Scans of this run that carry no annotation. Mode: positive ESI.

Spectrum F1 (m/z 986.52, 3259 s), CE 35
742.7762:34.6, 743.5734:32.9, 754.6257:73.4, 771.5752:42.5, 804.4370:31.9,
826.0576:33.3, 867.8723:54.2, 908.2170:29.7, 910.9961:30.4, 917.4385:45.7,
918.7942:36.4, 926.6045:40.5, 929.1664:39.2, 937.3411:94.8, 941.3047:47.6,
946.8870:32.3, 949.1123:75.6, 949.9337:51.2, 954.4633:57.1, 969.0170:71.7,
969.7164:100.0, 971.3024:61.6

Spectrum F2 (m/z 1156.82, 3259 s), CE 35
365.3567:71.1, 538.1082:57.6, 848.5551:37.3, 855.9147:66.8, 858.0054:23.8,
892.8000:74.1, 898.7651:100.0, 980.2360:40.0, 1035.9829:51.4, 1071.6252:24.1,
1075.9294:27.4, 1079.8503:9.4, 1089.7200:50.0, 1139.0057:23.1

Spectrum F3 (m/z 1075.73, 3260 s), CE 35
580.6447:25.7, 610.9235:53.2, 612.3337:8.3, 730.4183:13.9, 851.8658:5.5,
855.8644:100.0, 888.8097:11.9, 889.6160:7.2, 918.6854:19.7, 962.3857:53.8,
1043.8646:15.3, 1057.7133:19.5

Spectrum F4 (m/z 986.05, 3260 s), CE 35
725.6996:22.2, 742.7045:50.3, 771.7880:28.1, 782.1401:23.4, 792.1716:23.7,
857.0658:23.6, 864.2787:38.5, 888.8417:28.8, 892.7510:37.6, 894.6387:43.7,
903.1824:100.0, 918.5193:56.2, 919.2229:24.4, 936.6913:26.1, 937.3572:27.8,
944.5330:44.1, 946.6130:38.3, 948.6785:63.7, 949.4438:27.1, 963.1511:28.8,
966.1921:45.0, 969.6450:84.1

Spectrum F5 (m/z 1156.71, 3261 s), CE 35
568.2612:33.9, 593.0583:24.9, 721.0096:19.8, 742.1846:10.4, 820.5181:43.2,
884.4556:11.4, 915.9221:12.5, 993.7521:41.3, 1008.5712:100.0, 1045.3615:96.8,
1069.7662:24.3, 1086.6620:11.4, 1128.5676:98.8

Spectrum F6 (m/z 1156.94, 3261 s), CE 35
625.6666:4.0, 639.0211:24.5, 743.3617:16.9, 831.6453:6.1, 838.4814:10.0,
864.7114:8.0, 881.5016:8.2, 900.0668:25.0, 979.5364:11.3, 983.5719:43.7,
1084.3955:15.2, 1094.5172:5.7, 1095.7500:5.0, 1120.7722:100.0, 1131.4454:6.6,
1132.5726:44.0, 1134.4719:18.6, 1135.7505:21.2

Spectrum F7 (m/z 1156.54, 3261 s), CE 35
493.5623:9.1, 708.5280:29.3, 716.4475:23.5, 758.1740:39.4, 987.0383:100.0,
1034.4647:36.2

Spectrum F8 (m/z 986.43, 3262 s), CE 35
576.5202:4.5, 719.1180:21.2, 743.0334:18.1, 829.6913:14.1, 857.3927:11.3,
863.1503:8.1, 873.5111:5.1, 896.0573:27.4, 899.5325:7.5, 941.8660:47.1,
965.5874:100.0, 966.4565:78.9

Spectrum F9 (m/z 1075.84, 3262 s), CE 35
302.7314:6.7, 539.7553:14.3, 865.7380:18.8, 900.3022:17.9, 941.8107:18.0,
1009.8376:100.0, 1013.8263:8.2, 1054.5535:44.1

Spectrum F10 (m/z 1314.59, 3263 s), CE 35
726.6848:8.1, 898.5583:22.2, 1189.0798:6.2, 1196.1527:26.7, 1237.5978:79.0,
1255.3860:6.2, 1269.3384:5.7, 1286.1499:66.7, 1295.7576:100.0, 1297.4828:9.7

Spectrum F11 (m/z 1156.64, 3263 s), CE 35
659.6460:18.9, 920.7002:4.8, 1052.8125:4.8, 1092.4314:46.9, 1093.5580:8.8,
1109.0673:40.7, 1112.9010:100.0, 1114.3021:31.1, 1120.2156:4.8

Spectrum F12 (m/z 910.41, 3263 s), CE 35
632.1693:4.6, 740.9091:10.1, 741.6061:14.2, 748.2496:4.9, 754.3923:13.0,
767.1234:6.8, 773.6898:8.3, 825.9041:18.9, 831.2554:14.7, 836.9289:11.1,
856.0023:13.6, 857.1031:6.2, 861.5804:10.1, 867.5112:14.3, 868.4821:7.7,
871.8694:26.0, 893.4340:100.0, 900.7819:11.2

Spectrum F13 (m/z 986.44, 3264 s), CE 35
579.9036:29.7, 731.1604:36.4, 742.4252:28.3, 744.8839:44.6, 783.0579:25.6,
825.9178:36.0, 831.8783:30.9, 846.6011:36.1, 847.3219:25.0, 862.4895:72.5,
863.2700:32.1, 864.3524:74.4, 898.5510:76.3, 929.8231:32.4, 937.7841:36.5,
950.2654:26.7, 962.1895:83.0, 967.3389:100.0, 968.2059:36.5, 968.8480:77.1,
969.4514:88.9, 970.0732:32.5

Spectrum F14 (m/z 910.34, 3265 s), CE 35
355.1969:10.1, 425.2592:12.2, 492.5275:6.0, 548.4099:4.4, 570.4034:6.0,
571.7823:11.8, 576.5974:18.0, 734.6758:39.5, 740.8912:53.9, 743.5482:15.8,
755.5197:53.8, 759.1619:4.4, 795.8641:8.4, 808.5037:8.0, 809.4925:5.2,
845.7036:10.1, 846.3702:4.8, 865.8336:58.0, 881.9926:5.2, 887.4050:67.5,
891.9573:100.0, 892.9344:6.4

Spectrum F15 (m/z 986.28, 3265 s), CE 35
567.7458:10.2, 610.6734:18.8, 647.7285:15.3, 658.5432:11.7, 667.1837:5.7,
682.3927:28.4, 685.1408:9.5, 716.7996:9.5, 725.2462:16.3, 744.5858:7.4,
852.4047:11.9, 868.8639:6.6, 879.7686:16.9, 887.4574:8.9, 898.6254:18.5,
941.4817:69.6, 942.5566:7.4, 949.7725:48.9, 950.6439:13.4, 951.6274:8.1,
965.9104:100.0, 966.8984:25.5

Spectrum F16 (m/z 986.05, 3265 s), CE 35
440.9677:10.4, 487.1382:10.3, 682.6110:8.6, 685.6175:17.9, 708.4003:11.5,
742.8200:12.0, 743.6028:12.5, 745.3427:9.6, 818.1466:8.0, 819.7410:15.1,
828.0636:27.1, 866.0435:20.5, 868.0555:66.6, 887.3793:28.8, 898.7212:19.3,
901.2157:22.4, 958.0730:62.7, 965.7241:59.7, 969.3416:100.0, 970.2773:48.2,
972.1832:13.9, 979.5847:9.2

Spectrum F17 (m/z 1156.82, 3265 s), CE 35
568.6354:9.8, 716.4812:15.0, 793.5924:4.0, 816.5828:4.9, 890.6501:10.1,
898.4456:10.4, 959.0120:6.7, 1024.4688:15.4, 1034.4396:8.8, 1039.6887:52.3,
1054.5078:11.1, 1059.4248:11.8, 1096.7421:4.0, 1109.2283:43.5, 1122.5518:100.0,
1134.7793:8.9, 1142.5927:26.5, 1148.4866:17.4

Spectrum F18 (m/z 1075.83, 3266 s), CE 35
421.0888:26.2, 574.3943:46.8, 676.4971:100.0, 804.6295:37.8, 864.4767:53.8,
900.6542:40.6, 929.4099:64.0, 933.6274:19.2, 1015.0934:24.5, 1057.6920:85.8

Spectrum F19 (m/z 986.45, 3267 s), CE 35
504.9114:34.5, 643.1443:48.5, 716.1384:38.0, 725.6654:92.0, 743.5641:48.0,
754.6810:40.5, 845.6222:40.2, 855.2605:36.9, 865.0973:45.4, 867.5907:42.5,
870.1287:45.6, 881.5045:98.9, 898.5441:46.4, 937.3201:63.1, 938.1449:60.3,
942.4915:70.6, 959.0895:49.2, 965.3954:71.3, 966.2114:48.5, 969.7686:62.6,
970.6959:43.1, 971.6239:100.0

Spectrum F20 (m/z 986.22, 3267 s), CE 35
372.3491:22.9, 615.7777:28.1, 733.5080:26.4, 786.2419:42.6, 825.4941:43.7,
839.5936:32.5, 849.2031:100.0, 865.1982:26.3, 865.9586:31.8, 884.0314:55.9,
895.5051:47.7, 900.8468:26.0, 903.4498:32.6, 929.1573:87.2, 940.4252:23.3,
944.8779:57.7, 957.8209:36.9, 960.0986:48.1, 965.0754:71.5, 965.6852:54.6,
969.7805:84.2, 971.6001:54.3

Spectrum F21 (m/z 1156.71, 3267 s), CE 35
676.1284:24.9, 688.8102:96.6, 749.1153:19.5, 976.7438:19.2, 1002.2577:13.8,
1124.7175:100.0

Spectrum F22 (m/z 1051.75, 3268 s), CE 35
627.2957:19.1, 701.3640:14.4, 769.4353:5.6, 887.2992:7.1, 920.6504:30.4,
937.0573:88.4, 953.8905:100.0, 991.9509:84.7, 992.6907:16.0, 994.5144:16.7,
1036.0830:45.0, 1036.8787:60.1

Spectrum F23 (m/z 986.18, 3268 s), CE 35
372.0198:25.6, 754.9237:31.2, 825.7151:37.5, 844.3579:29.8, 855.8668:25.4,
868.0752:56.4, 868.9154:29.2, 870.7808:25.3, 882.1849:100.0, 900.9819:42.6,
908.8525:35.7, 921.2190:35.0, 932.7399:51.9, 934.2354:38.1, 938.1229:42.7,
949.1104:37.4, 954.8521:51.4, 965.5594:73.9, 966.9165:44.7, 968.2791:37.5,
969.5178:81.5, 971.0970:39.4

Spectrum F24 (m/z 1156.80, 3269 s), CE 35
513.7275:4.1, 716.8677:26.5, 871.4978:5.7, 898.7834:8.8, 1093.0991:4.6,
1115.9514:16.1, 1118.8514:100.0, 1139.6788:22.2, 1143.2782:51.5

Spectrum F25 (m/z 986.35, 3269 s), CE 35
571.6833:23.6, 634.4535:20.8, 677.9604:24.3, 682.3815:36.0, 684.1116:19.9,
719.4467:18.6, 742.5662:26.9, 748.8455:35.4, 856.1311:17.8, 863.3091:17.2,
870.2776:26.2, 897.4962:22.4, 898.6104:53.5, 911.5393:16.7, 919.8091:15.0,
936.4614:16.1, 938.6274:23.3, 940.4425:15.0, 954.5486:21.1, 965.7461:85.3,
969.1423:17.3, 969.9717:100.0

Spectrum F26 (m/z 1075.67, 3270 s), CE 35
865.2378:19.0, 1056.9908:17.7, 1059.6146:100.0, 1063.3529:98.8

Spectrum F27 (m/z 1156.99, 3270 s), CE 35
545.2012:11.3, 638.6187:14.9, 683.7856:14.5, 715.7581:6.5, 742.0908:11.4,
852.0255:30.9, 898.3429:6.6, 940.9866:8.7, 980.7626:52.8, 1025.4055:26.5,
1034.8040:5.4, 1058.6118:5.3, 1060.6554:24.7, 1078.1620:7.6, 1085.4604:6.2,
1086.8767:6.5, 1093.7037:100.0, 1095.0332:5.6, 1113.2292:25.2, 1114.3297:18.7,
1133.7266:11.8, 1138.1831:5.7

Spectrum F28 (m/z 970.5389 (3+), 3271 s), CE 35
633.1274:12.0, 795.4514:10.9, 859.4755:13.4, 908.4918:15.9, 931.5790:100.0,
941.0323:62.6, 1029.3962:39.2, 1084.6254:25.6, 1094.8444:13.6, 1192.4332:22.7,
1235.1099:54.6, 1340.1876:91.7, 1449.5354:12.0, 1758.8318:10.6, 1886.8723:17.3,
1943.9176:10.6, 1948.5829:55.2, 1959.9949:19.8, 1973.5426:11.1, 1982.1964:19.5,
1984.6144:15.0, 1988.7365:19.4

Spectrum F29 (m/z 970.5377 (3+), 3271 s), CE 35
730.9872:18.6, 859.7922:28.3, 880.0110:18.4, 893.9918:17.3, 898.6431:16.3,
931.6436:80.8, 941.2441:58.9, 1029.4119:32.4, 1054.3110:12.6, 1084.7417:29.4,
1151.9056:18.8, 1192.5455:15.8, 1235.4106:68.8, 1320.5753:12.7, 1340.4250:100.0,
1449.4716:15.2, 1895.3171:12.0, 1907.8448:19.9, 1921.7198:13.1, 1925.4851:29.0,
1967.8694:36.0, 1992.0837:22.4

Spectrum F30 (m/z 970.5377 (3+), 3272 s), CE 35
633.1976:11.8, 731.1452:12.7, 795.6321:10.2, 859.5937:14.3, 860.4209:9.2,
880.1058:15.9, 882.7379:8.9, 893.9384:11.7, 931.8458:100.0, 941.1081:36.0,
941.7862:23.0, 997.9236:10.8, 1029.4297:24.1, 1030.4677:9.1, 1084.8890:25.9,
1152.7037:8.6, 1192.5455:11.1, 1235.0768:9.1, 1235.7178:37.4, 1340.5089:60.0,
1341.1759:25.2, 1974.4520:11.7

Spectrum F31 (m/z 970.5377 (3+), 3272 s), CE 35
859.5908:10.0, 879.9521:7.1, 931.5740:24.1, 941.0479:17.4, 997.7601:8.2,
1001.6525:7.9, 1029.3707:6.9, 1084.5726:10.9, 1151.8407:7.6, 1235.2249:7.0,
1340.1073:28.2, 1758.6393:8.9, 1964.8580:7.6, 1966.7758:9.2, 1972.3783:6.6,
1974.8170:100.0, 1977.9509:67.3, 1981.7438:12.0, 1982.4504:19.3, 1987.6720:30.3,
1988.3190:8.1, 1992.9114:13.6

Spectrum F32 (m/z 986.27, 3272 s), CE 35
480.2934:18.8, 495.6523:25.0, 576.5773:20.5, 678.0057:16.6, 748.5082:18.5,
753.8259:34.8, 805.2423:17.8, 807.4688:19.8, 826.3801:35.6, 896.8171:77.7,
898.7430:32.3, 900.0416:48.5, 901.0070:33.9, 903.5291:36.7, 937.7772:35.8,
943.0156:34.9, 946.2629:20.9, 959.0250:29.5, 963.1497:23.7, 965.2445:86.7,
965.9727:24.4, 971.5471:100.0

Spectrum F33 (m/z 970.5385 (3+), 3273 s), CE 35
576.4473:11.1, 731.1321:12.8, 742.4954:10.2, 795.8322:8.8, 859.6839:31.4,
879.9586:15.3, 908.3754:10.1, 931.6856:100.0, 941.2785:59.1, 997.6021:9.5,
1029.4333:25.1, 1054.4425:14.5, 1084.9945:19.6, 1094.7634:9.9, 1151.8267:15.2,
1192.4657:14.1, 1235.4292:45.4, 1340.4789:97.9, 1449.6331:9.4, 1758.7161:13.2,
1964.2102:10.5, 1987.7820:36.1

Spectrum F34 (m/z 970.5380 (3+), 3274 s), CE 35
731.0803:18.2, 795.5949:19.3, 859.5933:16.5, 879.9760:9.7, 894.0495:12.7,
898.5696:13.0, 931.5591:100.0, 941.1467:65.6, 997.6399:15.9, 1006.4907:11.0,
1029.4452:43.0, 1054.0157:9.3, 1084.6526:24.8, 1151.6846:19.6, 1192.5337:16.9,
1235.1694:43.1, 1340.3193:93.2, 1396.6029:8.8, 1449.5143:17.3, 1758.7294:13.1,
1973.5310:18.1, 1997.8580:20.8

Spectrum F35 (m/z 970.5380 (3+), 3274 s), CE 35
576.5494:8.6, 731.2715:14.1, 859.7851:22.0, 880.5234:8.6, 894.2656:11.9,
931.8638:90.0, 941.4824:27.3, 942.1853:10.1, 998.1911:9.6, 1029.4570:17.5,
1030.5092:13.9, 1084.9875:21.2, 1151.9260:10.2, 1192.5388:9.4, 1235.2966:15.9,
1235.9532:35.2, 1340.9264:100.0, 1397.2772:8.9, 1955.0627:15.3, 1959.6483:8.5,
1980.9550:16.4, 1992.1228:14.1

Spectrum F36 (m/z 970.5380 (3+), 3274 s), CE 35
795.5694:18.6, 908.4382:17.4, 931.4892:95.6, 941.0825:41.9, 997.7551:29.1,
1029.4871:53.8, 1084.6173:36.0, 1235.1309:64.8, 1320.6630:21.8, 1340.1842:100.0,
1845.4900:42.5, 1859.4353:20.7, 1903.4270:32.6, 1940.8119:23.0, 1949.0126:91.9,
1967.3787:42.6, 1968.2472:66.7, 1970.8824:18.6, 1972.1332:17.6, 1980.8899:44.6,
1982.3514:38.9, 1996.8142:59.2

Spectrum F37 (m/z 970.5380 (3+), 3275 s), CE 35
576.6396:11.6, 730.9996:8.1, 731.7475:9.1, 859.8467:16.1, 880.1472:14.1,
894.2503:14.5, 898.6572:7.2, 932.0754:100.0, 941.3647:31.2, 942.0771:18.2,
1029.4788:15.7, 1030.4353:12.8, 1084.9152:19.5, 1085.7386:9.8, 1094.7290:8.2,
1151.7155:7.2, 1193.5046:7.3, 1235.8107:45.8, 1341.0795:95.8, 1450.6567:8.1,
1925.4391:17.0, 1988.4691:17.9

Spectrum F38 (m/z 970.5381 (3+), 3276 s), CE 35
576.4706:15.3, 730.9698:20.7, 795.5607:12.7, 879.9276:14.2, 893.8624:15.0,
931.5153:100.0, 941.0735:80.6, 997.5549:16.5, 1029.5950:48.1, 1084.5675:26.4,
1094.7720:13.4, 1151.8918:14.9, 1235.1343:58.6, 1320.4020:13.8, 1340.1842:88.0,
1340.8353:15.3, 1449.6405:16.4, 1758.7653:14.3, 1989.2878:20.3, 1992.1345:18.8,
1993.3422:14.3, 1997.2228:22.9

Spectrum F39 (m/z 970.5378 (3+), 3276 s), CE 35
576.4570:10.3, 730.9052:9.8, 859.6077:9.5, 880.1202:9.5, 894.0215:12.8,
908.3074:8.9, 931.6611:87.8, 941.0982:24.0, 941.7004:9.8, 997.9136:10.8,
1029.5287:18.4, 1084.8386:15.1, 1151.8033:9.6, 1192.4506:8.5, 1235.4485:46.2,
1340.4797:60.8, 1449.5692:8.7, 1906.8669:27.4, 1970.4625:100.0, 1975.8446:18.4,
1985.6744:86.5, 1992.0221:9.8

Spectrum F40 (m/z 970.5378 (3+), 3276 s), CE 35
931.5574:18.0, 934.2015:7.1, 941.0998:17.6, 1029.4531:7.7, 1235.1353:21.0,
1340.2037:26.4, 1850.3728:18.4, 1883.1918:33.1, 1889.4156:100.0, 1895.8351:7.0,
1914.4114:9.1, 1943.1969:9.6, 1944.0382:6.4, 1949.0773:15.5, 1959.5123:21.7,
1967.0822:14.7, 1969.1833:25.9, 1971.2522:25.9, 1984.5315:7.0, 1994.3660:6.6,
1996.9459:9.4, 1998.0544:31.4

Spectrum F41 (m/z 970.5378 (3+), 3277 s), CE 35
730.9705:9.9, 795.5670:9.4, 859.7813:16.6, 880.0795:10.7, 883.0230:7.9,
898.6664:7.8, 916.4075:7.8, 931.8127:100.0, 941.0729:25.6, 941.8350:18.8,
1029.5409:23.5, 1084.5193:8.5, 1085.2151:16.8, 1094.7365:8.6, 1192.5126:10.5,
1235.1187:17.2, 1235.7516:33.0, 1320.4851:7.6, 1340.6821:81.0, 1759.6671:9.3,
1972.2493:8.8, 1999.4612:9.8

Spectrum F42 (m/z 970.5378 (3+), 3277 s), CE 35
576.8666:18.3, 795.9005:23.1, 859.8365:19.5, 894.2492:16.5, 932.1359:100.0,
941.3423:35.6, 942.0678:26.0, 1029.5179:17.7, 1030.6550:11.5, 1085.2566:27.7,
1151.8179:12.5, 1235.5203:29.8, 1236.1355:26.4, 1341.0398:85.0, 1341.8671:18.7,
1883.0505:34.0, 1951.8372:16.8, 1962.3284:16.5, 1963.8782:29.3, 1975.3206:23.1,
1976.7863:46.5, 1987.3878:26.6

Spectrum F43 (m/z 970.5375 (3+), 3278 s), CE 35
730.9182:9.1, 859.7480:12.3, 860.6921:8.8, 880.6299:15.4, 909.2780:8.2,
932.1442:100.0, 941.3173:24.0, 942.0220:16.0, 997.9047:10.4, 1029.4823:12.2,
1030.3992:10.8, 1085.2170:20.3, 1192.5272:9.0, 1235.6050:14.1, 1236.2775:30.3,
1341.0631:81.2, 1341.9417:18.9, 1882.0374:8.1, 1969.7379:9.2, 1980.3207:12.8,
1991.3678:34.5, 1992.5837:11.7

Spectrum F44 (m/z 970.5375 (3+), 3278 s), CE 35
731.1872:7.6, 860.2503:12.6, 894.7831:8.1, 932.5410:68.6, 941.7593:23.2,
942.6575:11.8, 1030.4154:7.9, 1031.5651:7.5, 1086.1541:12.4, 1235.7750:7.9,
1236.7842:32.7, 1341.5215:57.4, 1342.2316:12.2, 1821.2727:39.1, 1849.3225:9.2,
1965.3386:8.8, 1965.9703:24.5, 1978.1458:11.3, 1984.8630:100.0, 1987.6818:12.2,
1988.3634:7.6, 1994.5354:24.5

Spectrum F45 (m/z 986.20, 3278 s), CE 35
567.4302:8.0, 604.4166:8.4, 633.6403:9.6, 636.8823:6.0, 732.1736:12.7,
744.5988:6.7, 825.9364:6.2, 849.3248:22.0, 871.1133:12.2, 879.4553:16.5,
898.6648:11.7, 911.6328:7.6, 916.0867:18.3, 938.3513:8.3, 941.8625:48.8,
942.8134:18.7, 959.2688:34.1, 960.7557:8.8, 963.2604:8.4, 965.6039:20.7,
966.4299:7.0, 969.5825:100.0

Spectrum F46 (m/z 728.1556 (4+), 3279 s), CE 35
699.1193:6.0, 823.2953:5.1, 893.8574:5.3, 931.6746:13.0, 1817.2765:10.8,
1865.0048:6.4, 1885.8821:4.0, 1892.8674:22.8, 1937.2073:6.3, 1940.9762:11.9,
1951.5032:17.7, 1970.2301:8.8, 1972.2523:36.0, 1975.5164:4.7, 1979.1107:4.5,
1980.3068:4.3, 1987.2184:16.5, 1989.8124:4.8, 1996.9426:100.0, 1997.9479:9.7,
1999.0139:4.2

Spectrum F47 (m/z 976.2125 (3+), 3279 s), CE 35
1186.1047:6.6, 1883.5281:5.0, 1888.0662:8.8, 1905.2106:11.9, 1907.7401:12.5,
1930.6501:5.0, 1931.7325:16.1, 1934.0902:8.0, 1938.1259:12.3, 1943.6180:9.6,
1950.5260:19.3, 1954.2833:7.0, 1956.8871:100.0, 1963.8412:13.0, 1971.4597:9.2,
1972.9055:13.4, 1974.1687:12.9, 1984.0905:37.5, 1994.6088:8.3, 1996.6075:24.2,
1997.5046:88.3, 1999.1295:8.7

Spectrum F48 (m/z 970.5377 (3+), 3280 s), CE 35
731.4826:13.8, 932.5151:100.0, 941.7719:32.1, 942.6963:31.8, 1030.5112:18.2,
1085.8047:25.9, 1236.1467:23.3, 1236.8413:40.2, 1341.5127:69.5, 1342.2228:31.1,
1846.8304:51.2, 1857.0099:92.0, 1892.6302:26.8, 1938.4270:19.3, 1949.1809:16.2,
1962.2922:96.1, 1967.2396:13.2, 1979.1351:24.4, 1982.8274:13.3, 1986.1608:78.2,
1987.0974:16.2, 1995.9866:28.1

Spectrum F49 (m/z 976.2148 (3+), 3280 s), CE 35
1896.3849:9.2, 1909.8468:7.0, 1924.4794:30.6, 1937.7948:8.4, 1946.4176:8.5,
1951.4413:16.5, 1953.8766:5.6, 1954.5345:36.7, 1956.0175:18.0, 1957.1848:5.3,
1963.6028:5.7, 1966.8972:7.9, 1973.9020:23.4, 1988.1672:12.5, 1993.6771:100.0,
1995.4685:5.3, 1998.2389:40.1

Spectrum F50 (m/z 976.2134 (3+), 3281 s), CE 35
1786.7823:20.6, 1796.0325:19.1, 1859.0447:36.6, 1875.7708:49.7, 1898.0746:25.1,
1900.7242:14.4, 1903.1487:15.5, 1921.4855:18.7, 1924.6848:73.2, 1926.6224:34.6,
1930.3440:31.4, 1935.6847:19.1, 1950.2313:22.9, 1953.0643:56.9, 1962.9635:19.5,
1965.4597:27.6, 1968.1827:88.2, 1975.4694:22.9, 1980.0411:100.0, 1981.5853:30.6,
1988.5834:19.4, 1999.2361:49.9

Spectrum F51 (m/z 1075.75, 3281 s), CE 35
340.9219:18.6, 447.6818:37.0, 521.6767:16.0, 648.7122:80.7, 649.5908:26.7,
748.3116:56.5, 749.8735:36.5, 754.5758:100.0, 821.7196:83.3, 858.7169:91.4,
863.6326:40.5, 898.7196:20.3, 950.5870:27.2, 1058.3317:89.2

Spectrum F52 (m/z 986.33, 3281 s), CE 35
439.0423:8.8, 456.3923:24.3, 534.2156:17.6, 685.4303:21.4, 754.7738:52.9,
811.4089:51.2, 868.5330:19.7, 872.1447:18.4, 879.1837:51.2, 900.0270:65.3,
902.3789:21.9, 943.1039:52.7, 944.3878:22.2, 946.8953:12.3, 950.1628:18.1,
952.6802:100.0, 958.2960:43.3, 963.6201:65.0, 965.8125:45.8, 968.7972:20.2,
969.4415:18.6, 970.3843:30.3

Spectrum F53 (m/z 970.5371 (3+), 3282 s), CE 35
932.7150:18.8, 998.5705:4.6, 1086.1984:4.1, 1236.5569:7.0, 1237.3146:4.1,
1341.3776:12.7, 1792.9382:5.6, 1846.3917:8.0, 1911.0834:18.8, 1935.1852:10.3,
1957.7815:4.8, 1966.7664:100.0, 1974.2657:5.5, 1976.9532:7.8, 1979.2604:5.3,
1979.8645:6.2, 1980.9723:5.7, 1982.0726:6.3, 1991.7660:5.1, 1993.5804:16.8,
1996.0497:7.6

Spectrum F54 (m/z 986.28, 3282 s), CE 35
458.1371:14.5, 683.1467:10.3, 743.4990:11.1, 754.5151:13.8, 772.1823:24.5,
864.3396:9.1, 866.1554:11.3, 870.7952:19.3, 881.9180:20.3, 885.5986:11.9,
891.7507:17.3, 898.2921:17.6, 909.1085:17.2, 918.4845:23.3, 936.2770:41.2,
942.9667:18.7, 953.6666:9.3, 961.3856:14.0, 965.3835:100.0, 966.3185:44.4,
969.1530:42.7, 969.8263:66.1

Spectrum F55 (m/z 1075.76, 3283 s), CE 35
725.6428:27.4, 1012.7917:85.5, 1043.0507:15.2, 1050.5858:100.0, 1058.5170:12.3

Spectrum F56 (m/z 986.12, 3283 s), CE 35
683.1473:44.0, 713.4074:42.7, 719.8019:45.9, 742.9625:42.0, 751.2646:36.9,
792.3279:80.4, 803.6805:39.2, 856.3865:100.0, 864.9194:47.8, 865.6406:70.8,
879.1807:46.1, 913.9977:72.1, 918.7672:40.1, 921.6964:39.5, 930.3737:36.2,
956.2244:80.2, 957.0149:45.8, 959.2798:83.4, 960.9297:50.9, 965.6724:40.0,
969.2913:62.0, 974.3007:48.7

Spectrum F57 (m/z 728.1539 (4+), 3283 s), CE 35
699.1523:38.7, 893.9869:18.8, 931.7371:13.1, 1770.0275:16.9, 1851.6110:13.2,
1875.8060:15.7, 1894.0549:13.6, 1895.1200:33.9, 1904.3868:15.1, 1908.9581:35.0,
1910.8845:57.3, 1934.5555:43.1, 1943.0626:9.3, 1944.5100:34.8, 1946.1014:45.6,
1963.8137:11.5, 1968.3865:19.0, 1970.5563:10.8, 1973.0853:12.4, 1977.5286:9.7,
1997.4943:9.9, 1998.1863:100.0

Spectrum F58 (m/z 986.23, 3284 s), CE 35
481.4362:11.8, 576.9835:11.7, 715.4816:11.7, 743.5602:26.3, 814.4860:66.3,
861.4678:29.3, 864.1036:59.7, 867.4401:53.3, 868.2023:28.1, 942.9585:48.9,
945.4534:34.3, 965.7113:52.6, 970.3669:100.0

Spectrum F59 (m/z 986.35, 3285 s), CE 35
292.2710:8.9, 512.1365:13.9, 545.7695:20.1, 617.5660:36.7, 639.1429:14.8,
655.2256:45.2, 683.3727:18.2, 719.0936:81.0, 720.0829:87.2, 730.5198:15.1,
737.8424:8.2, 786.3385:92.8, 826.7184:100.0, 849.7035:13.2, 868.2728:9.6,
879.2927:15.9, 897.8726:61.3, 898.5386:9.8, 915.8098:39.4, 947.3114:71.0,
965.2021:86.3

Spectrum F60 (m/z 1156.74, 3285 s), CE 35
564.0817:26.6, 600.1310:44.2, 624.1234:100.0, 661.7963:96.3, 1134.1776:94.0

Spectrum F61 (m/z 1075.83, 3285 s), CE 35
495.7858:51.7, 575.1221:100.0, 697.8136:68.9, 699.7877:28.9, 786.5996:60.9,
792.7106:71.8, 825.9559:44.1, 900.4634:12.5, 937.7135:22.2, 944.9664:17.9,
1005.0767:77.0, 1057.0308:30.3

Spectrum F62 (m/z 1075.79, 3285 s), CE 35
324.2748:6.0, 395.4058:8.9, 491.1554:39.2, 698.9213:91.2, 754.1058:18.2,
776.3925:100.0, 780.9441:34.7, 928.7220:40.6, 932.0050:16.0, 953.9890:25.1,
1034.8633:31.1, 1047.3916:12.7, 1054.7588:54.8, 1058.0254:14.6, 1061.5720:27.7

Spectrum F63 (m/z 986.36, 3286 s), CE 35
386.0022:20.8, 481.5101:16.0, 547.7916:24.1, 577.1013:17.4, 624.4545:17.4,
656.0286:31.0, 673.2560:25.9, 678.1281:20.9, 682.8520:15.5, 742.8225:29.7,
743.5850:24.3, 825.5786:56.5, 869.9301:15.3, 921.8805:25.2, 934.4819:65.9,
941.1544:23.4, 941.9507:14.4, 948.1171:38.7, 964.2583:36.5, 966.1179:96.2,
971.0000:100.0, 972.5737:19.5

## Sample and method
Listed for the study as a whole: food metagenome, blank sample
MS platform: LTQ-FT (Thermo Fisher Scientific)
Sample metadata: food: Liquid milk; organism: food metagenome
Data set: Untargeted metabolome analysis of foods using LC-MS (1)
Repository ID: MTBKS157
